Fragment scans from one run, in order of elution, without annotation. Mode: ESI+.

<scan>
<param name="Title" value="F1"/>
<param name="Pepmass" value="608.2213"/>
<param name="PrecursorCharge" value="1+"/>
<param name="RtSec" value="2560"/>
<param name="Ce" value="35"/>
<mz>271.1883 433.2126 591.2673 394.0737 565.4962 393.0635 375.8525 206.0936 412.1054 573.5665 289.0633 411.1248 247.1188 290.1658</mz>
<i>9999 8149 5742 5327 4628 3964 2475 2090 1946 1838 1786 1678 1645 1232</i>
</scan>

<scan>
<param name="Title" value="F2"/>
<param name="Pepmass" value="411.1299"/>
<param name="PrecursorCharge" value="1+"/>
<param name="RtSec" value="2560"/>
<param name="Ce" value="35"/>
<mz>393.3990 392.4423 367.3043 365.2018 387.4659 364.0830 350.7167 187.0040 349.1764 291.1288 251.0957 295.2992 193.0890 164.0184</mz>
<i>9999 4851 2580 1573 1523 1310 1290 1124 1123 1036 945 943 885 828</i>
</scan>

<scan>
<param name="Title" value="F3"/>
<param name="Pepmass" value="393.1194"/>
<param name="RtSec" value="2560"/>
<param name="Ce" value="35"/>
<mz>289.0662 375.1155 271.1490 217.0604 307.1681 243.1560 247.1783</mz>
<i>9999 2600 1764 946 604 263 242</i>
</scan>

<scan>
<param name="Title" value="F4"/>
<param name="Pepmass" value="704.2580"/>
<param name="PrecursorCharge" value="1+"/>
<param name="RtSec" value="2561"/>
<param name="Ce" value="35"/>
<mz>434.2598 572.3587 284.1133 302.2663 554.3754 271.0957 416.3788 260.2487 398.3894 266.2056 686.4353 415.6569</mz>
<i>9999 3386 2289 1891 1748 1163 994 525 492 314 287 229</i>
</scan>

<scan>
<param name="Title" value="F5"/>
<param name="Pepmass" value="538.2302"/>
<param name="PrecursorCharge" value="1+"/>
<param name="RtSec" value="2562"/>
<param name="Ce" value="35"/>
<mz>502.9367 341.0669 311.2017 358.9379 323.1646 329.1218 520.2635 494.4196 290.1129 493.5187</mz>
<i>9999 2995 2002 1771 1579 302 300 221 201 201</i>
</scan>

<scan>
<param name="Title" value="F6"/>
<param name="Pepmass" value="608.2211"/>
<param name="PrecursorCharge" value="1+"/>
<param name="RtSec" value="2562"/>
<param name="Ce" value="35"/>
<mz>271.1206 433.2968 393.8986 590.8299 591.6679 289.2358 205.0542 565.2827 429.9186 592.9037 206.0667 584.3893 411.3883 545.3514</mz>
<i>9999 5014 4458 3491 3308 2009 1979 1693 1439 1380 1371 1046 1045 900</i>
</scan>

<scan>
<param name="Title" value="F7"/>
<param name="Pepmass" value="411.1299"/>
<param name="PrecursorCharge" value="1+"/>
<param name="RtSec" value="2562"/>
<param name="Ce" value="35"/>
<mz>393.4173 396.1628 311.8305 351.2867 367.0716 392.2929 183.2028 381.2570 210.9187 379.9704 157.0855 226.1691 247.0569 367.9956</mz>
<i>9999 3474 2900 2744 2737 2722 2499 2436 2403 2178 1876 1654 1548 1542</i>
</scan>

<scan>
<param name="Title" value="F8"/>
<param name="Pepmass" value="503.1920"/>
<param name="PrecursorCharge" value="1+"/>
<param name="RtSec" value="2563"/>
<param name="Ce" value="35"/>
<mz>324.2464 325.2534 323.2752 312.2277 313.1190 311.1821 487.1330 342.1377 343.1082 341.1502 175.1732 175.9947 292.0864 160.9935</mz>
<i>9999 8666 6332 3108 2602 2478 2262 2209 2012 1111 1012 999 956 953</i>
</scan>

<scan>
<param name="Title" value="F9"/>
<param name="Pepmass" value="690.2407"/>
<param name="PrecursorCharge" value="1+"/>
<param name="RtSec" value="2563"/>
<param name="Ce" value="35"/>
<mz>270.1611 420.2695 558.2648 540.2891 288.1643 402.3107 384.2234 271.1057 252.1716 379.2186 457.2629 672.3010 246.1525 475.1980</mz>
<i>9999 5839 3676 2964 2148 1820 1589 1131 675 637 581 456 421 321</i>
</scan>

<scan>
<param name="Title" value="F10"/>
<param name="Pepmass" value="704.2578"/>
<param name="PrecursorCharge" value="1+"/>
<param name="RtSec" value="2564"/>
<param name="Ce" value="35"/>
<mz>434.3500 572.2983 284.1453 302.2140 554.3921 271.1389 416.3514 260.2176 398.3628 686.3154 266.1951</mz>
<i>9999 3008 2218 1958 1457 1271 979 416 367 341 305</i>
</scan>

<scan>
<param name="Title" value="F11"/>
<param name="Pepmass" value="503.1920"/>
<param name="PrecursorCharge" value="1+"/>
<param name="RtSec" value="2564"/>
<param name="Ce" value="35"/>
<mz>324.1639 325.1699 323.1593 313.1530 312.2508 343.0818 342.0770 487.2021 311.2183 341.0598 292.2785 293.2546 161.0444 375.1342</mz>
<i>9999 8598 5688 3813 3134 2303 2276 2142 1770 1470 1075 738 726 697</i>
</scan>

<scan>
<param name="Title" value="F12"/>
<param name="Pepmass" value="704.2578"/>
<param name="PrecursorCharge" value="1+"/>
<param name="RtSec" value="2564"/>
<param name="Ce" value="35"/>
<mz>434.2875 572.3185 284.2465 435.2812 302.2058 554.3060 271.1626 416.2941 573.3632 555.3120 260.1235 285.2579 686.2878 266.2672</mz>
<i>9999 3222 2680 2038 1833 1238 1235 1094 689 408 381 339 300 266</i>
</scan>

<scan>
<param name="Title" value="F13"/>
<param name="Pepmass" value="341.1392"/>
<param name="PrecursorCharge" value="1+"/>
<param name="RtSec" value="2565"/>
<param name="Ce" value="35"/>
<mz>136.9871 323.2637 175.0772 161.0314 311.2548 309.1622 217.1364 313.2540 312.2980 291.2492 178.8743 281.0257 332.0944 188.8786</mz>
<i>9999 8774 6894 1952 1902 1794 1681 1587 1355 867 746 671 609 585</i>
</scan>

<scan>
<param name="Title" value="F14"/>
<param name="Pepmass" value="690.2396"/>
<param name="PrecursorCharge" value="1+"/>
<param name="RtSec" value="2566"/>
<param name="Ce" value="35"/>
<mz>270.1305 420.2446 540.2729 558.3508 288.2800 402.2449 384.2399 271.1072 252.1258 457.2737 379.1937 672.4032 246.1517 272.2622</mz>
<i>9999 5825 3667 3510 2153 1795 1535 1050 633 595 533 473 438 284</i>
</scan>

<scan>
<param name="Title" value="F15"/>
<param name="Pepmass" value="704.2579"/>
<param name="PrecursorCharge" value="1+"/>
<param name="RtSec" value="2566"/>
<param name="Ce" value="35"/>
<mz>434.2828 572.3550 284.1693 302.2239 435.3832 554.3275 271.1349 573.3455 416.3524 260.2089 285.2410 415.7499 398.3060 555.3340</mz>
<i>9999 2964 2070 1990 1566 1294 1069 934 796 436 410 386 384 307</i>
</scan>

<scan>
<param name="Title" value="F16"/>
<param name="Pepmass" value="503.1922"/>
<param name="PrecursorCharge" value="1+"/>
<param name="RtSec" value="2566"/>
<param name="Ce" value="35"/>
<mz>325.2480 324.2153 313.1978 323.1350 487.2773 312.1305 311.1592 343.1646 342.1025 375.3360 160.9728 175.1240 376.2554 341.1622</mz>
<i>9999 4733 4253 4194 3498 1997 1675 1599 1389 998 826 807 676 632</i>
</scan>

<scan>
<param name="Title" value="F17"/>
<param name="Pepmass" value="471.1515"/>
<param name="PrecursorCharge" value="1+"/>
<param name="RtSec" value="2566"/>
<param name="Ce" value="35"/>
<mz>427.0071 452.3046 443.4940 333.3307 354.9427 453.0561 429.3983 359.4286 403.3713 289.0199 245.1169 321.3376 247.8119 368.9622</mz>
<i>9999 5605 4274 3884 3552 3413 2859 2497 2071 1935 1932 1793 1791 1784</i>
</scan>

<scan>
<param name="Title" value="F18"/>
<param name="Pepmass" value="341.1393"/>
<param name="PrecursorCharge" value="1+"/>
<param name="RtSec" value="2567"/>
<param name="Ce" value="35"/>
<mz>323.1574 175.1030 136.9613 313.2666 326.2887 312.2795 177.1578 325.2324 162.0565 332.0433 217.2289 311.1123 291.2143 309.1840</mz>
<i>9999 7250 6137 2158 1954 1337 1332 1014 840 759 668 668 667 646</i>
</scan>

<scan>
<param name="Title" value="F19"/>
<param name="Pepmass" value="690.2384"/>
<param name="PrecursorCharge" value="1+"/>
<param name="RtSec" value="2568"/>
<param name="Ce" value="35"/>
<mz>270.1892 420.2817 558.3230 540.3645 288.2391 384.1645 402.2476 271.1108 252.1756 457.2344 379.1693 672.2681 246.2056 272.2198</mz>
<i>9999 5878 3510 3266 2345 1780 1777 986 624 549 547 438 373 291</i>
</scan>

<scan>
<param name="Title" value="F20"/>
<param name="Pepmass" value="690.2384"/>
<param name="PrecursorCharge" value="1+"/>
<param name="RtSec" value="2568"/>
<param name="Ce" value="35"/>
<mz>270.1628 420.2299 558.2391 540.3060 288.1714 271.1106 402.2514 384.2565 421.2967 541.2424 559.2553 379.1123 252.1142 457.2328</mz>
<i>9999 6127 3481 2905 2475 2261 2213 1821 1054 1005 981 677 638 507</i>
</scan>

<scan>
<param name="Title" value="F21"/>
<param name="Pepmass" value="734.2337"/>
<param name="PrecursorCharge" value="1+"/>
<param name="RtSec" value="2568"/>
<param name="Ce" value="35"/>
<mz>602.2637 332.1441 464.2051 314.1812 410.2208 296.2183 428.2717 271.1779 446.2921 584.3513 688.3599</mz>
<i>9999 3117 1946 1864 777 646 581 506 463 431 329</i>
</scan>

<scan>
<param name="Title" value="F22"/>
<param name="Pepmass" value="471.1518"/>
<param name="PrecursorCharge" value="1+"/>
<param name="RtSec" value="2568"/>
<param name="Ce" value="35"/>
<mz>462.3073 407.3482 452.1568 427.2978 453.4588 339.0332 368.3602 309.3479 308.2560 268.9651 439.8221 425.0276 220.1490 319.2452</mz>
<i>9999 7904 7743 4409 4406 3881 3879 3513 3117 3078 2817 2566 2297 2041</i>
</scan>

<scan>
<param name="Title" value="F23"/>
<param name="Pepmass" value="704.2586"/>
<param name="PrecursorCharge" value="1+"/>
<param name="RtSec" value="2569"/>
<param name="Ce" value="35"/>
<mz>434.2977 572.3106 284.1326 435.3856 302.2529 554.3279 416.2142 573.3079 271.2210 555.3394 266.2226 285.1278 686.2873 398.2263</mz>
<i>9999 3152 2510 1944 1639 1242 1169 1087 831 471 421 390 352 331</i>
</scan>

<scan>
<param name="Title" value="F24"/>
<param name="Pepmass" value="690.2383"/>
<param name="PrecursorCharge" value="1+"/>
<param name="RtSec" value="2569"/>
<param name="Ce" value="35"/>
<mz>270.1684 420.2399 558.2877 540.2676 288.1495 271.1262 402.2554 384.2197 421.2474 559.3472 541.2573 252.1701 379.1665 457.1687</mz>
<i>9999 5654 3549 2693 2190 2106 1835 1612 1042 1021 842 710 602 514</i>
</scan>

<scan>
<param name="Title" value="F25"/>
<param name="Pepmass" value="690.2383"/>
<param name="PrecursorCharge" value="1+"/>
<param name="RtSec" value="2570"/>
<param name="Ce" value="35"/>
<mz>270.1534 271.1685 421.2440 559.2923 420.2355 541.2849 288.1722 272.1922 289.1712 402.2685 385.2277 403.2457 384.2431 540.3134</mz>
<i>9999 8324 5585 4948 4533 4182 2309 2059 1942 1805 1752 1639 1305 1205</i>
</scan>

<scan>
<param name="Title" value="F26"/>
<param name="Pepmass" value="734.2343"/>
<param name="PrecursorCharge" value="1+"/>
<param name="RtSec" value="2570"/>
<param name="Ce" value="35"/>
<mz>602.2728 332.2465 314.1849 464.3230 410.2653 296.1017 446.1957 271.1456 584.3371 428.2587 688.4171</mz>
<i>9999 2602 1877 1770 759 676 563 539 441 394 345</i>
</scan>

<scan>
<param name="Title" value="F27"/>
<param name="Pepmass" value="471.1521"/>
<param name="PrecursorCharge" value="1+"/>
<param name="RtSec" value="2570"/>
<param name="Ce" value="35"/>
<mz>453.3875 452.2693 427.4770 333.2411 393.0865 309.2763 361.2733 201.0703 425.3482 347.1664 395.1165 195.1224 323.1766 291.1187</mz>
<i>9999 8949 5995 4265 3977 3222 3022 2461 2044 2040 2032 1882 1738 1734</i>
</scan>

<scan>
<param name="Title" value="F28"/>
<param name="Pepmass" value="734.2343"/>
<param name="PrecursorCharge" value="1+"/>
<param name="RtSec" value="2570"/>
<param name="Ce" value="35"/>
<mz>602.2767 332.2341 464.2705 314.2059 603.2618 410.2371 296.1572 446.2250 271.2010 428.2387 584.2545 688.2986 333.2659 465.3599</mz>
<i>9999 2968 2290 1931 1852 882 848 670 548 534 449 275 240 221</i>
</scan>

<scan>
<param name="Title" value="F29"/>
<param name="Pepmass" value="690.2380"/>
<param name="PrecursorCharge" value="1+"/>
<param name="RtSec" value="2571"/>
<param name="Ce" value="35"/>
<mz>270.1498 420.2261 558.2713 540.2345 288.1782 271.1172 402.2205 384.2743 559.3398 421.3365 541.2666 252.1378 379.1800 246.1942</mz>
<i>9999 5781 3491 3091 2359 2074 1741 1675 950 931 873 735 531 467</i>
</scan>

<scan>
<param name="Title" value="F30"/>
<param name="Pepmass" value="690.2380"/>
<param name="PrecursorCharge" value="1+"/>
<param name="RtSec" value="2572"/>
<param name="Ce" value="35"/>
<mz>270.1504 271.1623 421.2343 559.2910 420.3162 541.2858 288.1712 272.1697 403.2849 289.1943 385.2338 402.2462 540.4521 558.2655</mz>
<i>9999 7919 6015 5375 4450 4067 2490 1953 1733 1697 1687 1481 1310 1242</i>
</scan>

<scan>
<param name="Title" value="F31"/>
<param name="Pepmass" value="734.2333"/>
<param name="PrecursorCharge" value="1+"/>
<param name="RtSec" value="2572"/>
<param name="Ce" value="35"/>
<mz>602.2625 332.1832 464.3022 314.1886 410.3002 296.2375 271.1721 446.2901 428.3176 584.3018 688.3276</mz>
<i>9999 2837 1964 1813 947 709 673 557 505 433 341</i>
</scan>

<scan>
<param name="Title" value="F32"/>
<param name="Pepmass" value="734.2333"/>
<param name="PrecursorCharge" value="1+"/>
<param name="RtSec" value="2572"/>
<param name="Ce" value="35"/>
<mz>602.2903 332.2076 603.3338 464.2360 314.1974 410.2208 296.1617 446.2848 271.0941 428.3094 584.2725 333.2803 465.3123 688.2698</mz>
<i>9999 3130 2827 2154 2119 910 764 688 615 547 519 428 287 251</i>
</scan>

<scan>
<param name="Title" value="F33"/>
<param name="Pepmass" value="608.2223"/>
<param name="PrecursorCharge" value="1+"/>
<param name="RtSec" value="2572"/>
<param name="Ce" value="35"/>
<mz>393.0219 590.2796 205.1034 342.2917 289.1732 589.3859 324.3226 271.2010 247.1467 428.5089 577.8874 230.9420 526.8751 411.1436</mz>
<i>9999 9237 8046 7929 7494 7231 4404 3952 3933 2417 2108 2082 1959 1943</i>
</scan>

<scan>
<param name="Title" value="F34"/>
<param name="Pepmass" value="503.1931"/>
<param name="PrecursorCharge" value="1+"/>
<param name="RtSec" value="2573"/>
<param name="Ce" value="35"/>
<mz>323.2077 311.2211 341.1320 485.1791 291.2006 161.0763 174.9981 187.1633 179.0009 217.0792</mz>
<i>9999 3535 2402 950 923 850 693 459 425 327</i>
</scan>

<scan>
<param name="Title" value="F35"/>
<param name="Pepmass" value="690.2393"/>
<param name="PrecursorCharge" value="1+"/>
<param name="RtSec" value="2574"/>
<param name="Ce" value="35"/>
<mz>270.1634 271.1578 421.2714 559.2980 420.2873 541.3269 272.1284 288.1643 403.3436 289.1920 402.3033 422.3510 385.3033 384.2346</mz>
<i>9999 8202 5654 4477 4306 3733 2342 2224 1774 1675 1576 1551 1548 1371</i>
</scan>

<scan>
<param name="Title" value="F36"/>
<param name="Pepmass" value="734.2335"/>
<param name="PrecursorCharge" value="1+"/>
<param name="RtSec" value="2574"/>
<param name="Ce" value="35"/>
<mz>602.3294 332.1944 603.3129 314.2966 464.2928 410.3210 271.1469 296.2460 446.2330 428.2506 584.2825 465.3170 333.2730 315.2883</mz>
<i>9999 3447 2768 2329 2224 1044 812 766 648 529 448 394 364 298</i>
</scan>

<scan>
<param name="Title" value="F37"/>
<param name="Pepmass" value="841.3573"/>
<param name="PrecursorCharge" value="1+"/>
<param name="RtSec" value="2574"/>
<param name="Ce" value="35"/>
<mz>809.3260 647.4035 684.2231 679.3187 652.3326 626.3185 791.2708 670.1769 522.3649 603.2753 643.2554 629.4038 464.3348 490.4066</mz>
<i>9999 4511 3696 3549 2468 1881 914 717 584 546 496 449 384 364</i>
</scan>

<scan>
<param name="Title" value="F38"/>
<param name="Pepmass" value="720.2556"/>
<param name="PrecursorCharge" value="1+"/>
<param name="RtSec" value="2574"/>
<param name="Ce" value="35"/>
<mz>270.0989 420.2297 588.3000 570.2961 288.1556 301.1039 402.3393 384.2253 487.2575 702.3597 409.1493 252.1358 246.2283 469.2411</mz>
<i>9999 5380 3442 3139 2077 1644 1478 1072 655 612 580 356 331 325</i>
</scan>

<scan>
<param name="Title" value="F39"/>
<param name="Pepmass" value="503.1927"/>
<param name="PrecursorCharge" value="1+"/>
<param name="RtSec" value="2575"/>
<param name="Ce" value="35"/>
<mz>323.1759 311.2136 341.1348 217.1084 160.8988 484.8414 485.4527 291.2992 187.1675 237.0775 383.2853 459.3646 480.9715</mz>
<i>9999 3562 2203 1020 885 806 715 621 376 326 309 211 207</i>
</scan>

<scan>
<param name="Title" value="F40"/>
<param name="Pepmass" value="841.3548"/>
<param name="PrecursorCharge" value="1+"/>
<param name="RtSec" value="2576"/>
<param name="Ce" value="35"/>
<mz>809.3036 647.2849 679.3142 684.2050 652.2945 626.4056 791.2465 670.2354 629.2495 603.3683 643.3421 522.2327 490.3011 464.3277</mz>
<i>9999 4162 3554 3315 2531 1813 886 724 537 486 467 459 423 345</i>
</scan>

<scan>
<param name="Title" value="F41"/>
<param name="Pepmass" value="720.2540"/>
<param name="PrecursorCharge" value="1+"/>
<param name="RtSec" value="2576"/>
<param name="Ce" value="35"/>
<mz>270.1094 420.2479 588.3154 570.2939 288.2189 301.1152 402.2565 384.3057 702.4244 487.3336 409.2768 252.1162 246.1258 469.1127</mz>
<i>9999 6186 3740 3457 2016 1760 1616 1576 751 655 646 473 402 368</i>
</scan>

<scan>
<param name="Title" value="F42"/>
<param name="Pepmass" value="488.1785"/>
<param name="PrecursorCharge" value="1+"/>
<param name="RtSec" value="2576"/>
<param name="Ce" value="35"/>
<mz>470.6917 306.9265 289.0056 163.0056 335.2630 452.6667 326.2559 452.0587 271.1495 177.0864 333.2646 444.2423</mz>
<i>9999 8520 2871 1265 649 359 355 349 312 234 215 215</i>
</scan>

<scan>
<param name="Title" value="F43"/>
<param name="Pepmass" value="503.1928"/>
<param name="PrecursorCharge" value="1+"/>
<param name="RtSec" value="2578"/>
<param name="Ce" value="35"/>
<mz>323.2015 311.2516 341.0556 485.3339 351.1654 174.9282 161.0797 459.4975 488.9546 216.9182 147.1184 199.1900 433.4499 457.0827</mz>
<i>9999 3437 3142 1225 1164 736 495 434 428 350 349 349 340 327</i>
</scan>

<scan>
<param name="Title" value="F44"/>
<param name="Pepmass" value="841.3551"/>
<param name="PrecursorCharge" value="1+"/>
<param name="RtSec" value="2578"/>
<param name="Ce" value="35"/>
<mz>809.3483 647.2930 679.2580 684.2662 652.2996 626.3984 791.4283 670.2480 629.4099 522.2756 464.3768 603.2467 490.3156 643.3528</mz>
<i>9999 4375 3466 3213 2510 1953 967 803 525 489 394 380 378 337</i>
</scan>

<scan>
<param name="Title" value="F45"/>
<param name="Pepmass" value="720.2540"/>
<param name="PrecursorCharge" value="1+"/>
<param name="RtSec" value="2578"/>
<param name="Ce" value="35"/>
<mz>270.1548 420.3205 588.3569 570.2476 288.2058 301.1054 384.2808 402.3232 409.2801 487.2551 701.4637 702.4097 252.1275 246.1156</mz>
<i>9999 5585 3759 3371 2170 1670 1499 1424 673 657 554 511 506 480</i>
</scan>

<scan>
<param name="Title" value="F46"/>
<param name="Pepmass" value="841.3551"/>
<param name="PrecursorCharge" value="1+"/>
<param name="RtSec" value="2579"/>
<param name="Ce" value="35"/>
<mz>809.3277 679.2659 647.3173 684.2824 652.3132 626.3425 810.3821 670.1876 791.3293 643.3068 603.3091 629.3653 522.2836 648.4573</mz>
<i>9999 3967 3691 3520 1947 1465 1127 853 732 438 412 388 388 318</i>
</scan>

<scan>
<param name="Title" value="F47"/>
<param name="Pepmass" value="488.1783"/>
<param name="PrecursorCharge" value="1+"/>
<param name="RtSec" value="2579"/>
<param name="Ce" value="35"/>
<mz>307.0094 470.3886 471.0858 289.0551 335.2325 163.0391 444.1071 333.1571 336.4014 326.1817 344.2444 469.2233 244.9777 177.0050</mz>
<i>9999 7817 4787 4609 4440 2561 2392 973 942 874 874 761 731 671</i>
</scan>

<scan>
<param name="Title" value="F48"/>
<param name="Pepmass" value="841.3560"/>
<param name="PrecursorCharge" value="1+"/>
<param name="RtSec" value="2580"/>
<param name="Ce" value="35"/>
<mz>809.3436 647.3324 679.2816 684.2346 652.2961 626.3146 810.3602 791.3104 670.1828 648.4109 643.2902 522.3290 629.2965 603.4063</mz>
<i>9999 3962 3960 3603 2082 1665 1250 871 861 556 438 413 403 402</i>
</scan>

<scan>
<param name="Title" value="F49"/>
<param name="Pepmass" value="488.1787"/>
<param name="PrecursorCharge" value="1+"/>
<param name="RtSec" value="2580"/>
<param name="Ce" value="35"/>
<mz>470.5384 306.9255 335.1458 288.8570 421.9713 471.2372 469.2448 444.7657 336.0286 401.6990 423.3606 326.3815 460.5015 269.3147</mz>
<i>9999 4946 4880 2303 1828 1573 1424 1410 1125 1001 950 909 788 788</i>
</scan>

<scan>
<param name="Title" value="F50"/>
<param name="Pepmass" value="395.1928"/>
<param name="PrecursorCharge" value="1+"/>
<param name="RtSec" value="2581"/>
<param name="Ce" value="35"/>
<mz>377.0529 147.0175 247.0761 331.1883 386.7582 334.3584 353.1580 362.1459 367.9918 339.0551 293.1647 349.2317 292.3232 204.8139</mz>
<i>9999 1540 1166 1109 1072 1070 958 886 805 803 751 740 619 619</i>
</scan>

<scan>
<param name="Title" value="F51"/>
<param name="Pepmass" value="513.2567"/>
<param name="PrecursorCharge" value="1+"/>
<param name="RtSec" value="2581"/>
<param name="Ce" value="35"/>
<mz>469.3105 495.5257 494.8943 276.1251 504.7842 280.8782 263.2528 423.2147 467.2227 451.3022 193.0341 333.0688 491.3887 375.4520</mz>
<i>9999 9789 5839 3686 3374 2881 2612 2607 2469 2330 2329 2220 2192 2191</i>
</scan>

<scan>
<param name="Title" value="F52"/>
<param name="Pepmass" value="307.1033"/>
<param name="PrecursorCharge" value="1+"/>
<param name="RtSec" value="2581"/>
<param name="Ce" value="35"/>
<mz>288.9912 204.9917 271.0864 187.1121 126.9494 279.0872 247.0748 191.0594 260.8462 216.9785 292.0830 265.1547 290.1135 133.1359</mz>
<i>9999 3552 2839 2118 1971 1676 1603 1474 1341 987 901 878 807 659</i>
</scan>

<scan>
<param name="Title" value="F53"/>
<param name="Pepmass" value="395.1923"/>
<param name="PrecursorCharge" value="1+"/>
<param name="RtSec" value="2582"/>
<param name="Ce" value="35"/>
<mz>377.2301 371.9368 146.9032 386.1406 389.3993 372.7516 340.2274 378.2980 370.6893 338.7903 351.9513 386.8770 346.1275 274.2346</mz>
<i>9999 2147 1897 1824 1399 1080 951 915 806 804 788 787 747 724</i>
</scan>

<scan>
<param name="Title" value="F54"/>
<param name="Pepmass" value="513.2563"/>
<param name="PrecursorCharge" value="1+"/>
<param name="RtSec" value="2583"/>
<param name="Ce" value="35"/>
<mz>495.3251 483.1306 441.7583 389.3472 351.2463 485.3699 452.9119 431.8704 467.2094 183.8186 372.2447 408.3502 247.2830 411.0194</mz>
<i>9999 2295 2197 1899 1847 1169 1102 1098 1028 965 962 892 890 823</i>
</scan>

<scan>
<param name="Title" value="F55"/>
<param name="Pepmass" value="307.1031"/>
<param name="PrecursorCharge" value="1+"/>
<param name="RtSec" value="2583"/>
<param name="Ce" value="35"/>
<mz>289.0641 271.0536 292.2680 205.0283 191.0094 279.2129 261.1639 133.0264 163.0163 187.0567 265.8851 127.0444 276.6965 175.2243</mz>
<i>9999 2325 1970 1931 1227 1122 1120 1047 882 853 792 650 637 545</i>
</scan>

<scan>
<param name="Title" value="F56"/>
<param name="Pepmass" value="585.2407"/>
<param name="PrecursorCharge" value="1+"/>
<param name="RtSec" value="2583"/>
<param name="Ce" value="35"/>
<mz>541.4121 567.2734 566.4793 538.9888 465.3430 371.2885 549.0751 230.9788 523.5343 451.3063 425.0271 540.6564 491.3731 447.3636</mz>
<i>9999 9945 6865 5580 3410 3257 2954 2905 2291 2232 2214 1730 1665 1616</i>
</scan>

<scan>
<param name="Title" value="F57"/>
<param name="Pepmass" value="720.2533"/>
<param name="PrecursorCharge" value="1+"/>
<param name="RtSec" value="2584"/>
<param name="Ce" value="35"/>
<mz>420.2734 270.1400 588.2683 570.3603 301.0549 288.1895 402.2828 384.3001 589.3580 421.3562 258.1605 702.2816 271.2346 240.1874</mz>
<i>9999 9901 3191 3039 2844 2312 2275 1686 1429 1361 1343 891 801 727</i>
</scan>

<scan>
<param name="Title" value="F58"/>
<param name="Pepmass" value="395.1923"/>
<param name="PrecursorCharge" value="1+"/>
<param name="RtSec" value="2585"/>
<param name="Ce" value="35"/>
<mz>376.9074 386.2721 231.1975 146.9254 187.0433 350.4129 367.0622 378.7005 249.0569 371.2585 290.3591 357.3624 321.2373 381.3121</mz>
<i>9999 2956 1788 1755 1433 1359 1218 1190 958 873 853 737 717 698</i>
</scan>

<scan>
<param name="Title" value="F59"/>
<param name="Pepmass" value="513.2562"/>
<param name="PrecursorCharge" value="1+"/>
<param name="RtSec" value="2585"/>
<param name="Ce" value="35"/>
<mz>495.2014 469.1698 503.9705 453.0324 381.8835 451.0708 427.4456 493.0040 322.3309 473.3957 319.1183 483.9455 403.0642 384.4586</mz>
<i>9999 9296 5888 4223 2693 2641 2505 2138 2023 1660 1655 1499 1418 1416</i>
</scan>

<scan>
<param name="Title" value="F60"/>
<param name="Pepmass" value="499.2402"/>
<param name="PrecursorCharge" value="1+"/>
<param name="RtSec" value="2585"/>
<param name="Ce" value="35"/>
<mz>481.2122 331.3051 307.2458 367.2889 332.3973 455.1549 434.4130 251.0730 300.7862 441.1665 243.1408 289.0284 368.2892 416.4062</mz>
<i>9999 4736 4050 3283 3213 1416 1288 1243 1178 1047 1023 980 911 861</i>
</scan>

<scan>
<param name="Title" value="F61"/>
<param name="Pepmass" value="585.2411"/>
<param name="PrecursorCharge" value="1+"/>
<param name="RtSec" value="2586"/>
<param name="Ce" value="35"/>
<mz>567.3359 541.4938 566.5844 358.8771 323.0110 341.0543 423.7019 409.0164 519.2172 447.3145 525.0443 453.2233 540.1330 523.0323</mz>
<i>9999 5561 5278 3381 2391 1825 1684 1567 1394 1382 1328 1194 1160 1123</i>
</scan>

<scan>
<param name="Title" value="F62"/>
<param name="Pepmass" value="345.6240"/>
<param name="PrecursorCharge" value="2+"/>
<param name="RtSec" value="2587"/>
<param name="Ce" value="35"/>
<mz>271.0872 288.2044 420.2230 279.7073 558.2511 272.1271 144.0135 421.2879</mz>
<i>9999 2124 2065 1215 1127 626 553 208</i>
</scan>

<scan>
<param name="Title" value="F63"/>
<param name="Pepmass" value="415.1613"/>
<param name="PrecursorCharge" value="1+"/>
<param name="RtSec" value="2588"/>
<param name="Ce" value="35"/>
<mz>397.3539 371.3078 396.3897 378.9617 271.1665 167.1312 348.8071 369.1242 355.2197 405.9545 253.1216 313.3172 394.2361 352.4117</mz>
<i>9999 9926 9071 3493 3427 3264 2768 2617 2396 1910 1660 1659 1442 1420</i>
</scan>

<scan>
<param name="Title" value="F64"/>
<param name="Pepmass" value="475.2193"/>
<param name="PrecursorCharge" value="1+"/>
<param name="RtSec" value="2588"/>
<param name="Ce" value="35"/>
<mz>457.3068 299.2234 431.3015 429.2383 393.3322 381.3418 335.1071 442.9738 313.2495 458.2989 411.4077 227.0681 300.2461 446.9408</mz>
<i>9999 5073 4406 3257 2607 2137 2132 1776 1734 1595 1594 1466 1284 1012</i>
</scan>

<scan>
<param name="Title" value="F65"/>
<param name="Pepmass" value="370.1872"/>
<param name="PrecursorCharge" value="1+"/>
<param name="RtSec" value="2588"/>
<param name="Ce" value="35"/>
<mz>208.1536 352.2481 249.1295 351.3505 360.7352 309.2272 231.0807 189.9847 353.1360 311.2773 279.1278 340.1581 323.0361 361.7105</mz>
<i>9999 7651 5507 3662 2149 1929 1097 981 906 798 754 734 658 658</i>
</scan>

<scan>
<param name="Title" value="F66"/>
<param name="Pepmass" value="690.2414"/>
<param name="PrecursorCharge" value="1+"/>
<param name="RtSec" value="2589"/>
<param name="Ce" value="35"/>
<mz>558.2172 420.2531 288.1976 270.1491 540.2719 271.1556 402.2892 384.2349 600.3307 457.2548 379.2264 252.1659 672.4058 403.3369</mz>
<i>9999 9604 4970 4726 1659 1195 861 850 379 370 332 320 248 245</i>
</scan>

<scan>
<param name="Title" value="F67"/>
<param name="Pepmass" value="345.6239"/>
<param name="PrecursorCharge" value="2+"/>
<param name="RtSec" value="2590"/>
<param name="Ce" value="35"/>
<mz>271.0482 288.1653 420.2700 279.7781 558.3582 272.0973 144.0701 327.2185</mz>
<i>9999 2357 2021 1143 862 682 572 206</i>
</scan>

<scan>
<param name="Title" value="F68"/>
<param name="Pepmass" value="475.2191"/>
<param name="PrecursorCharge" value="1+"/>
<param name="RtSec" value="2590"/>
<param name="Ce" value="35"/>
<mz>457.3515 299.2611 381.2436 429.3682 431.2688 300.1247 433.3854 458.8353 367.0592 287.2789 393.3779 452.8824 444.9631 297.2725</mz>
<i>9999 8070 6601 6352 5317 3171 2710 2568 2275 2193 2184 2115 1961 1731</i>
</scan>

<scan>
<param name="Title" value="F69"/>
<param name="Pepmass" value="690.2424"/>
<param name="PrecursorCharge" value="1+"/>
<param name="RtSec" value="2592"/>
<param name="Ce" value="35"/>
<mz>558.2894 420.2489 270.1902 288.1888 540.2887 271.2314 402.3543 384.2300 600.3331 457.2575 252.1845 379.1815 475.1777 672.3978</mz>
<i>9999 8725 4555 4489 1529 921 892 666 404 303 294 291 270 230</i>
</scan>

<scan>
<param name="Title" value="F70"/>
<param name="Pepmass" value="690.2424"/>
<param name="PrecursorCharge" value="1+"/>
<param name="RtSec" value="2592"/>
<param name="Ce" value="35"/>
<mz>558.2392 420.2753 288.2343 270.1576 559.2875 271.1523 540.3261 421.2521 402.2346 384.2420 541.3891 403.3715 289.2157 600.2231</mz>
<i>9999 9189 4531 4475 1902 1479 1185 1088 871 708 396 395 379 355</i>
</scan>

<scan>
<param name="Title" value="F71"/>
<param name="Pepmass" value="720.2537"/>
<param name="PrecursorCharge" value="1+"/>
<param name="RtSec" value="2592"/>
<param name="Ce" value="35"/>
<mz>270.1633 420.2641 588.2767 570.2949 288.1635 301.1371 402.2640 384.2656 421.3481 271.2072 589.3450 571.3627 409.2261 252.2070</mz>
<i>9999 7568 3654 3342 2282 2123 1603 1476 1082 1072 949 920 602 588</i>
</scan>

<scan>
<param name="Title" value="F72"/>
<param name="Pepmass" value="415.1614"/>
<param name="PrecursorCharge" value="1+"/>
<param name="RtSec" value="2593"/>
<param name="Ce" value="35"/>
<mz>396.3043 371.3324 378.8958 397.2682 369.1420 167.0516 249.1580 370.2777 252.9626 405.8552 387.2029 149.0633 211.0801 394.2167</mz>
<i>9999 9809 9252 9208 5917 5898 3283 2934 2778 2580 2312 2261 2084 1957</i>
</scan>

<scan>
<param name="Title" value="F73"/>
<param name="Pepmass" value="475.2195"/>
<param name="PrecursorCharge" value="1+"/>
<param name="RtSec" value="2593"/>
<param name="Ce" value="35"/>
<mz>457.1978 431.1614 393.0922 429.3442 395.3687 439.2823 299.3325 227.2267 411.3068 208.2646 419.3187 365.2038 265.2308 224.0424</mz>
<i>9999 2573 2541 2370 1715 1622 1621 1300 1175 848 796 632 597 581</i>
</scan>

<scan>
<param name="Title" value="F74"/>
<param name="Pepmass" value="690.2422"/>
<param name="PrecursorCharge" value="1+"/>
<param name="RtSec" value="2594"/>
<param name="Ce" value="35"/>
<mz>558.2408 420.2740 288.1673 270.1985 540.3109 271.1919 402.2627 384.3273 600.3586 403.2411 457.2416 252.1107 379.1752 475.2391</mz>
<i>9999 7973 4780 3906 1252 814 788 699 417 341 337 313 297 250</i>
</scan>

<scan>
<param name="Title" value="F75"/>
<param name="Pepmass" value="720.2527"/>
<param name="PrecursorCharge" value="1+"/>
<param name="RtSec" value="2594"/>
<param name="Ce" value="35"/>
<mz>270.1244 420.2532 588.2574 570.2781 288.1707 301.1020 402.3047 384.2693 271.2293 589.2846 421.3513 571.2776 487.1606 702.3367</mz>
<i>9999 6513 3618 3117 2157 2138 1571 1344 1307 950 898 867 801 633</i>
</scan>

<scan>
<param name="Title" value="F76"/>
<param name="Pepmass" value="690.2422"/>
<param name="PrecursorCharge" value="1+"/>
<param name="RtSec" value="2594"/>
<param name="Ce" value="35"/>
<mz>558.2775 420.2825 288.1864 270.2186 559.2971 540.3326 421.3071 271.1714 402.2750 384.2426 403.2959 541.2839 600.2786 289.2161</mz>
<i>9999 8490 4924 4421 2071 1415 1078 1050 835 781 507 434 397 365</i>
</scan>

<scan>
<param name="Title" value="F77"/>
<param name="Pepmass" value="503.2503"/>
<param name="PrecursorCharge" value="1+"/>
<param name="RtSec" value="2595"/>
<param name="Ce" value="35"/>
<mz>485.3108 323.1815 441.4008 341.2933 459.3957 478.5269 487.2654 481.7966 467.3460 493.8553 365.6815 458.5300 372.4107 475.5283</mz>
<i>9999 8066 6845 2717 2593 2242 2009 1712 1692 1603 1482 1452 1321 1290</i>
</scan>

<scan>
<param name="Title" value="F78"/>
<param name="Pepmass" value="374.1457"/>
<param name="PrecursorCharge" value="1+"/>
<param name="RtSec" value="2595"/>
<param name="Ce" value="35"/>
<mz>339.1431 321.0033 126.9629 217.0454 231.0105 303.1856 249.0344 194.9116 235.0150 356.3531 320.3732 199.0798 266.1181 248.0884</mz>
<i>9999 5620 3071 2135 2079 1586 1418 1273 1127 947 850 821 693 654</i>
</scan>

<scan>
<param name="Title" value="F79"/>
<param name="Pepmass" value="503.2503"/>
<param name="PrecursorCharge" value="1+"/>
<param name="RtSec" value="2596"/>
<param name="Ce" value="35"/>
<mz>441.3672 485.4710 459.2367 323.1647 340.9917 444.3848 487.2484 255.1305 292.3482 335.2285 311.1167 283.2265 303.1917 398.4659</mz>
<i>9999 8285 4619 4123 2705 2207 2055 2009 1832 1656 1609 1556 1457 1452</i>
</scan>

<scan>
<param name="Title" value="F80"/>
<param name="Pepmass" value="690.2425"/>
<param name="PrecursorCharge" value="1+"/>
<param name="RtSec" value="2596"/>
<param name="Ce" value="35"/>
<mz>558.2325 420.2369 288.1927 270.1611 559.2635 271.1505 540.2745 421.3331 402.2423 384.3336 403.2973 600.3436 289.1936 541.3784</mz>
<i>9999 7602 5131 4194 2046 1203 1161 1020 684 629 469 460 453 320</i>
</scan>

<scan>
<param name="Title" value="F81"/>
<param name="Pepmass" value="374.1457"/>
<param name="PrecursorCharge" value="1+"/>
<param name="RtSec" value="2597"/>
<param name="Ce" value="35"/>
<mz>339.0194 321.0624 126.9261 217.0332 231.0298 338.3440 303.1390 249.0791 234.9638 320.3386 194.8716 199.0977 248.1532 266.0866</mz>
<i>9999 4528 2469 2064 1710 1621 1328 1300 1089 1072 1046 925 822 621</i>
</scan>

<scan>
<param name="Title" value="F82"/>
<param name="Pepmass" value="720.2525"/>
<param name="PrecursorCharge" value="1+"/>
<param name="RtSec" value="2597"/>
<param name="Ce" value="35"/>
<mz>270.1426 271.1581 420.2969 421.2712 589.3098 571.3129 288.1855 572.3918 590.4147 403.2997 301.0702 289.1796 402.2280 385.3204</mz>
<i>9999 6196 5595 4848 4567 3811 2044 1507 1498 1462 1438 1396 1229 1126</i>
</scan>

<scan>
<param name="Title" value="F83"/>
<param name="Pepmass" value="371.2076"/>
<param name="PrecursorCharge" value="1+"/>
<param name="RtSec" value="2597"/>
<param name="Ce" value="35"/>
<mz>209.1337 353.3653 352.6808 133.1148 191.0585 341.2304 339.0515 327.1244 335.1880 283.1255 342.6892 362.6689 299.3415 330.8403</mz>
<i>9999 5869 3027 1910 1752 1455 1111 1086 700 635 633 579 426 407</i>
</scan>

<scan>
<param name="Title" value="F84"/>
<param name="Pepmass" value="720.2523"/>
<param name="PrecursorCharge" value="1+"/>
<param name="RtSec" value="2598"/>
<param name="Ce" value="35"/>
<mz>270.1726 420.3172 588.3026 570.2774 288.1584 301.1339 402.2396 384.3118 487.3134 702.4030 409.1356 246.1794 252.1245 343.2334</mz>
<i>9999 5683 3842 3571 2303 1855 1599 1236 760 614 588 563 517 469</i>
</scan>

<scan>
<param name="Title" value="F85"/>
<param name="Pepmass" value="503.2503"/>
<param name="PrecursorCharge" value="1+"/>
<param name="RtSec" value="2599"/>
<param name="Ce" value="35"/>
<mz>485.5287 458.5326 441.2951 341.2919 437.4248 379.0384 323.1250 305.2595 487.4077 400.2903 444.3073 291.3419 191.1101 467.3686</mz>
<i>9999 6181 3735 2666 2213 2024 2018 1799 1395 1366 1310 1254 998 962</i>
</scan>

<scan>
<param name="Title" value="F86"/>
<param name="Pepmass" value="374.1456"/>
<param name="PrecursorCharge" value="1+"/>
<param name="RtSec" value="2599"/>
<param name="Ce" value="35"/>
<mz>338.9156 320.9381 126.9773 217.0024 231.0526 249.0625 303.0823 194.8217 248.1855 234.9568 199.1017 266.0943 320.2802 189.0178</mz>
<i>9999 3774 2247 1723 1304 1100 995 972 798 774 718 597 586 436</i>
</scan>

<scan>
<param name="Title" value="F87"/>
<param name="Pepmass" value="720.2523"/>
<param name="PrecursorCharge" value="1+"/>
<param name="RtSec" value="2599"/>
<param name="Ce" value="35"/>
<mz>270.1511 271.1738 421.2859 420.2680 589.3165 571.3016 288.1555 301.1426 572.3739 302.1765 402.2648 385.2456 403.3306 289.2076</mz>
<i>9999 6108 5649 4956 4653 3637 2209 1450 1371 1323 1290 1289 1274 1269</i>
</scan>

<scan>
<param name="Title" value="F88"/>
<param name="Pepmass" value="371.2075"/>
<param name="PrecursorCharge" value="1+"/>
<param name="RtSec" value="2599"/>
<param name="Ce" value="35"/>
<mz>209.1526 353.2330 132.9084 327.0671 339.3298 341.0754 191.0622 247.0553 184.9518 335.2901 163.1119 361.8949 167.0259 320.9580</mz>
<i>9999 7114 1972 1531 1388 1345 1232 1050 1038 1034 962 936 878 823</i>
</scan>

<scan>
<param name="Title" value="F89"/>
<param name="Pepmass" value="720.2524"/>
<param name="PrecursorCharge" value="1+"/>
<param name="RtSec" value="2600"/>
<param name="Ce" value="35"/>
<mz>270.1800 420.2677 588.2894 570.2887 288.1667 301.0941 402.2362 384.3102 487.2360 409.1960 246.1525 702.3777 252.2037 343.2820</mz>
<i>9999 5991 4082 3796 2420 1817 1620 1345 798 742 531 495 485 399</i>
</scan>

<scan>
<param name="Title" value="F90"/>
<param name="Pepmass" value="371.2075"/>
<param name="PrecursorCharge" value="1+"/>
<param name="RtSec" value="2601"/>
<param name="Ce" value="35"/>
<mz>353.2405 209.1411 133.0601 191.0540 362.3887 211.1704 353.9615 309.3550 341.3040 265.2013 271.0004 327.1721 221.0262 196.9178</mz>
<i>9999 9130 2263 1340 941 830 748 732 731 703 649 519 502 430</i>
</scan>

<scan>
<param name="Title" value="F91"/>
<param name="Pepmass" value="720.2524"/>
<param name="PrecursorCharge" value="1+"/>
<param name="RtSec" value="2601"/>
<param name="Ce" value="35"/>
<mz>270.1455 271.1598 420.2308 421.2537 589.3021 571.3342 288.1007 403.3203 572.2968 590.4048 289.1735 570.5363 402.2735 301.1523</mz>
<i>9999 5800 4946 4807 4585 2961 2197 1459 1424 1367 1305 1268 1254 1232</i>
</scan>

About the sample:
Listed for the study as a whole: Petroselinum crispum, blank sample
MS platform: LTQ-FT (Thermo Fisher Scientific)
This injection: tissue: shoot; organism: Petroselinum crispum; treatment: cultivation shelf grown; cultivar: Paramount
Project: LC-MS analysis of parsley
